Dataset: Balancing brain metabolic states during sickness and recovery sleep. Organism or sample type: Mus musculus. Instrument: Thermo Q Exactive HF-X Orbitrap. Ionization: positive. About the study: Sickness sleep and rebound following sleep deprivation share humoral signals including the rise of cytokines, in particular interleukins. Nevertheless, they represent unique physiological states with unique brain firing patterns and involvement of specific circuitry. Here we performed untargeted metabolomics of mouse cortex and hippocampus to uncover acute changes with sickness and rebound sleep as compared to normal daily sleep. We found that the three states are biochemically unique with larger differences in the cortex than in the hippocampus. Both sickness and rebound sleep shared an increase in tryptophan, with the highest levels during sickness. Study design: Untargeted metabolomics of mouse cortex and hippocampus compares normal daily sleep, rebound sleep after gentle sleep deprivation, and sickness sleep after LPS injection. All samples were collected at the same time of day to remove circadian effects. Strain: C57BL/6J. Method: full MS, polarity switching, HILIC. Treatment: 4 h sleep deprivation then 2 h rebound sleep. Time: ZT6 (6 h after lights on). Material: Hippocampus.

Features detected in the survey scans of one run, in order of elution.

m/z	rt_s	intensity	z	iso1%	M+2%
245.0587	535	1.2e6	-	-	-
519.1781	535	9.2e5	-	-	-
304.1135	535	7.8e5	-	-	-
247.1662	535	6.9e5	-	-	-
77.0212	536	4.5e6	-	-	-
309.0884	536	4.2e6	-	-	-
77.0219	536	3.5e6	-	-	-
291.0639	536	2.3e6	-	-	-
428.0361	536	2.2e6	-	-	-
524.0569	536	1.8e6	-	-	-
290.0800	536	1.4e6	-	-	-
542.0675	537	5.7e6	1	15	-
233.0587	537	5.1e6	-	-	-
162.0218	537	2.7e6	-	-	-
142.0320	537	1.5e6	-	-	-
147.0433	537	1.3e6	-	-	-
100.0214	537	1.2e6	-	-	-
73.7890	537	1.2e6	-	-	-
147.1073	537	1.0e6	-	-	-
147.0487	537	6.9e5	-	-	-
147.0716	538	5.2e6	-	-	-
147.0659	538	4.2e6	-	-	-
76.0213	538	5.9e5	-	-	-
215.1639	538	5.3e5	-	-	-
130.0576	539	1.6e6	-	-	-
107.0603	539	5.1e5	-	-	-
146.5588	540	1.7e6	-	-	-
147.5964	540	1.7e6	-	-	-
454.1592	540	1.3e6	-	-	-
130.4823	540	7.1e5	-	-	-
358.1635	542	1.2e6	-	-	-
112.0392	542	8.7e5	-	-	-
330.0724	543	3.5e6	-	-	-
85.0413	543	9.8e5	-	-	-
346.0463	543	9.1e5	-	-	-
463.1459	543	5.3e5	-	-	-
148.0558	544	4.1e6	-	-	-
130.0544	544	3.6e6	-	-	-
148.0653	544	3.0e6	-	-	-
85.0283	544	2.3e6	-	-	-
169.0582	544	1.7e6	-	-	-
172.0602	544	1.3e6	-	-	-
133.0606	545	6.1e6	-	-	-
360.1494	545	2.3e6	-	-	-
367.1493	545	1.6e6	-	-	-
131.0338	546	1.8e6	-	-	-
425.0436	546	1.4e6	-	-	-
84.0506	546	1.3e6	-	-	-
490.1759	547	2.7e6	-	-	-
190.1184	547	1.5e6	-	-	-
365.1046	547	1.2e6	-	-	-
148.5860	547	8.3e5	-	-	-
104.0879	547	7.8e5	-	-	-
293.1338	547	7.0e5	-	-	-
136.0635	547	5.0e5	-	-	-
148.0462	548	6.1e6	-	-	-
148.0755	548	4.5e6	-	-	-
148.0500	548	1.6e6	-	-	-
170.0422	548	1.2e6	-	-	-
86.0540	548	1.2e6	-	-	-
295.1130	548	1.2e6	-	-	-
148.0697	548	9.6e5	-	-	-
127.0864	548	4.8e5	-	-	-
87.0488	548	3.8e5	-	-	-
105.0675	549	3.9e6	-	-	-
128.0705	549	3.6e6	-	-	-
82.0650	549	3.0e6	-	-	-
266.1229	549	6.8e5	-	-	-
314.1464	549	5.1e5	-	-	-
80.0494	550	5.4e6	1	12	-
315.1578	550	3.3e6	-	-	-
207.1337	550	1.3e6	-	-	-
768.1214	550	1.2e6	-	-	-
446.1860	550	6.9e5	-	-	-
256.0923	550	5.8e5	-	-	-
184.0675	552	4.8e6	-	-	-
68.0495	552	2.4e6	-	-	-
90.0549	553	5.3e6	-	-	-
184.0520	553	4.2e6	-	-	-
213.0981	553	4.0e6	-	-	-
184.0792	553	3.7e6	-	-	-
184.0653	553	2.2e6	-	-	-
206.0550	553	2.0e6	-	-	-
427.1053	553	8.1e5	-	-	-
104.3798	553	6.9e5	-	-	-
149.1171	553	4.2e5	-	-	-
159.1572	554	3.9e6	-	-	-
184.0946	554	3.8e6	-	-	-
326.0214	554	3.1e6	-	-	-
184.0906	554	1.8e6	-	-	-
184.0828	554	1.5e6	-	-	-
491.0765	554	6.7e5	-	-	-
184.8014	554	6.6e5	-	-	-
222.0290	554	5.4e5	-	-	-
158.1379	554	3.1e5	-	-	-
176.0732	555	1.7e6	-	-	-
395.1604	555	1.1e6	-	-	-
104.1067	555	6.0e5	-	-	-
327.2524	555	5.6e5	-	-	-
190.0497	555	4.9e5	-	-	-
124.9997	556	4.7e6	-	-	-
279.1182	556	4.6e6	-	-	-
86.0963	556	2.1e6	-	-	-
407.1143	556	4.8e5	-	-	-
245.1128	556	4.0e5	-	-	-
149.0598	556	4.0e5	-	-	-
90.0913	556	3.7e5	-	-	-
185.0702	557	2.7e6	-	-	-
423.0739	557	1.2e6	-	-	-
156.0418	557	7.2e5	-	-	-
265.1027	557	4.6e5	-	-	-
176.0499	558	4.8e6	-	-	-
70.0287	558	2.8e6	-	-	-
399.1284	558	2.0e6	-	-	-
176.0485	558	1.7e6	-	-	-
184.0592	558	1.3e6	-	-	-
176.0424	558	1.1e6	-	-	-
98.0600	558	8.5e5	-	-	-
146.1030	558	6.0e5	-	-	-
146.1321	558	4.7e5	-	-	-
157.1222	558	3.6e5	-	-	-
144.0654	559	4.7e6	1	9	-
134.0571	559	3.5e6	-	-	-
98.9841	559	2.7e6	-	-	-
455.0637	559	1.8e6	-	-	-
439.1042	559	1.3e6	-	-	-
186.0797	559	9.2e5	-	-	-
453.1008	559	8.8e5	-	-	-
242.0592	559	7.7e5	-	-	-
134.0371	559	6.7e5	-	-	-
166.0263	559	3.8e5	-	-	-
184.0686	560	3.9e6	-	-	-
198.0523	560	3.0e6	-	-	-
177.0525	560	2.9e6	-	-	-
351.1027	560	1.9e6	-	-	-
135.0417	560	1.4e6	-	-	-
162.0581	560	1.1e6	-	-	-
175.0713	560	9.4e5	-	-	-
373.0848	560	7.8e5	-	-	-
285.1046	560	7.6e5	-	-	-
345.1052	560	7.5e5	-	-	-
646.1738	560	7.1e5	-	-	-
358.0114	560	6.0e5	-	-	-
91.0493	560	4.4e5	-	-	-
139.0552	562	5.6e6	-	-	-
98.0236	562	4.0e6	-	-	-
251.0870	562	3.3e6	-	-	-
138.0581	562	1.5e6	-	-	-
320.0364	562	1.1e6	-	-	-
193.0818	562	1.1e6	-	-	-
111.0552	562	5.9e5	-	-	-
559.0941	562	4.8e5	-	-	-
254.0185	562	4.5e5	-	-	-
310.0082	562	4.3e5	-	-	-
340.0275	562	4.3e5	-	-	-
314.1028	562	4.2e5	-	-	-
110.0569	563	5.5e6	-	-	-
238.0448	563	3.4e6	-	-	-
83.0603	563	2.3e6	-	-	-
181.1082	563	9.4e5	-	-	-
176.7365	563	6.1e5	-	-	-
134.4971	563	4.0e5	-	-	-
92.0463	563	3.9e5	-	-	-
117.0658	563	3.3e5	-	-	-
210.0872	564	1.8e6	-	-	-
214.0110	564	1.6e6	-	-	-
134.0487	564	1.1e6	-	-	-
79.0430	564	9.2e5	-	-	-
228.1105	564	8.7e5	-	-	-
157.0607	564	8.2e5	-	-	-
516.4251	564	7.4e5	-	-	-
323.0015	564	6.0e5	-	-	-
275.0522	564	5.5e5	-	-	-
195.1226	564	4.7e5	-	-	-
107.0468	564	4.4e5	-	-	-
77.0426	564	3.2e5	-	-	-
168.0436	565	1.1e6	-	-	-
355.2836	565	6.8e5	-	-	-
309.1287	565	6.4e5	-	-	-
150.0760	565	6.4e5	-	-	-
252.1075	565	6.4e5	-	-	-
194.1175	565	6.4e5	-	-	-
330.0725	565	4.5e5	-	-	-
149.1172	565	3.0e5	-	-	-
115.0695	565	2.8e5	-	-	-
134.0579	566	1.8e6	-	-	-
114.0605	566	6.0e5	-	-	-
139.1117	566	4.0e5	-	-	-
168.0688	566	2.7e5	-	-	-
176.1027	567	3.1e6	-	-	-
118.0790	567	2.4e6	-	-	-
164.0845	567	8.3e5	-	-	-
335.0632	567	7.5e5	-	-	-
198.9530	567	4.4e5	-	-	-
194.0844	568	5.2e6	-	-	-
306.0580	568	3.4e6	-	-	-
384.1144	568	2.7e6	1	17	-
249.0632	568	1.2e6	1	15	-
210.1335	568	8.9e5	-	-	-
482.1973	568	5.1e5	-	-	-
